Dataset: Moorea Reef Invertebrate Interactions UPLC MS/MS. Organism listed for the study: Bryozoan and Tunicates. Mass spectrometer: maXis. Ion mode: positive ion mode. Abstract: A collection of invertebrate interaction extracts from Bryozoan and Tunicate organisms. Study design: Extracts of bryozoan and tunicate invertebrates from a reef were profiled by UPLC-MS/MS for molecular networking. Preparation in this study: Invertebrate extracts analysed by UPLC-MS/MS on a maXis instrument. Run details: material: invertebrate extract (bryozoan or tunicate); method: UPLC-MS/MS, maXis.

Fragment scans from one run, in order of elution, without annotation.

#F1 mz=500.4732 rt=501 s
质荷比        相对强度
---------------------
283.262    100
311.293    37
284.264    18
255.236    13
256.265    9
346.288    8
252.960    8
341.242    8
312.298    8
311.348    7
392.221    6
312.331    6
323.222    6
338.339    6
360.244    6
214.223    6
385.209    6
158.965    5

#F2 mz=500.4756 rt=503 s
质荷比        相对强度
---------------------
283.262    100
311.293    62
284.264    13
312.296    12
359.248    10
255.225    9
341.233    7
498.479    6
498.439    6
344.303    5
319.654    5
266.145    5
281.828    5
375.215    5
308.191    5
360.246    5
168.186    5
186.185    5

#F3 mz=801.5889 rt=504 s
质荷比        相对强度
---------------------
443.266    100
184.074    45
444.272    27
406.306    27
415.271    20
367.320    19
461.276    19
755.577    14
681.534    13
201.033    12
185.073    11
359.245    11
341.238    11
397.259    11
433.281    11
398.273    9
381.293    9
489.315    9

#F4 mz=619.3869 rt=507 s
质荷比        相对强度
---------------------
616.544    100
617.476    54
301.299    53
616.487    50
529.331    42
227.104    40
617.417    37
528.301    37
605.706    37
124.999    36
300.302    36
289.272    35
293.131    35
468.294    35
147.113    32
220.933    32
225.091    32
263.115    32

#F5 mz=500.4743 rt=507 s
质荷比        相对强度
---------------------
311.295    100
312.297    25
269.246    20
498.485    14
283.264    13
500.468    11
270.279    10
256.260    9
284.261    9
135.120    8
242.246    7
452.451    7
200.194    7
346.836    7
311.826    6
312.350    6
424.281    6
226.956    6

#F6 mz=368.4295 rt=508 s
质荷比        相对强度
---------------------
368.425    100
216.105    12
157.098    10
196.000    9
256.895    9
327.237    9
135.092    9
177.992    9
245.151    8
269.129    8
133.116    8
162.014    8
123.114    7
350.938    7
366.316    7
159.118    7
184.067    7
353.723    6

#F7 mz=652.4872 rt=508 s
质荷比        相对强度
---------------------
163.145    100
514.458    79
308.306    67
140.049    65
337.221    63
151.074    60
650.517    56
617.378    55
344.259    54
264.263    53
215.162    52
512.247    52
650.192    51
317.283    49
198.136    48
257.179    48
521.319    47
394.885    46

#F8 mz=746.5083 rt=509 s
质荷比        相对强度
---------------------
184.072    100
351.214    36
278.179    29
277.179    25
383.242    23
573.459    20
605.478    16
714.464    12
279.265    11
571.492    11
353.306    11
431.185    11
367.324    10
276.938    9
621.744    9
97.063     9
155.033    9
157.103    9

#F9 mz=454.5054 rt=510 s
质荷比        相对强度
---------------------
230.244    100
258.277    83
255.142    37
212.249    30
259.284    30
315.083    29
163.011    28
288.208    28
171.105    27
229.237    27
128.826    26
129.964    25
237.008    25
305.247    25
145.079    24
272.097    24
341.181    24
231.262    24

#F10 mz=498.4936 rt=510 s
质荷比        相对强度
---------------------
311.293    100
498.492    99
158.967    78
283.265    61
256.263    47
242.246    31
312.298    30
214.213    28
243.245    24
269.246    23
146.910    21
164.112    20
124.865    20
162.823    20
270.284    19
219.142    18
228.236    18
95.089     17

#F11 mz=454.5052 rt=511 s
质荷比        相对强度
---------------------
258.277    100
230.247    73
406.197    18
253.134    16
231.271    16
121.037    15
385.260    14
153.134    13
231.251    13
240.280    13
241.212    12
271.903    12
165.166    12
184.061    11
260.279    11
271.247    11
286.320    11
131.084    11

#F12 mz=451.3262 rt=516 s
质荷比        相对强度
---------------------
230.237    100
442.255    96
190.051    93
202.213    89
205.154    85
179.031    83
177.162    81
186.087    80
291.217    80
233.083    78
451.323    78
104.101    76
237.102    76
258.280    72
163.013    69
448.315    69
332.282    65
178.159    63
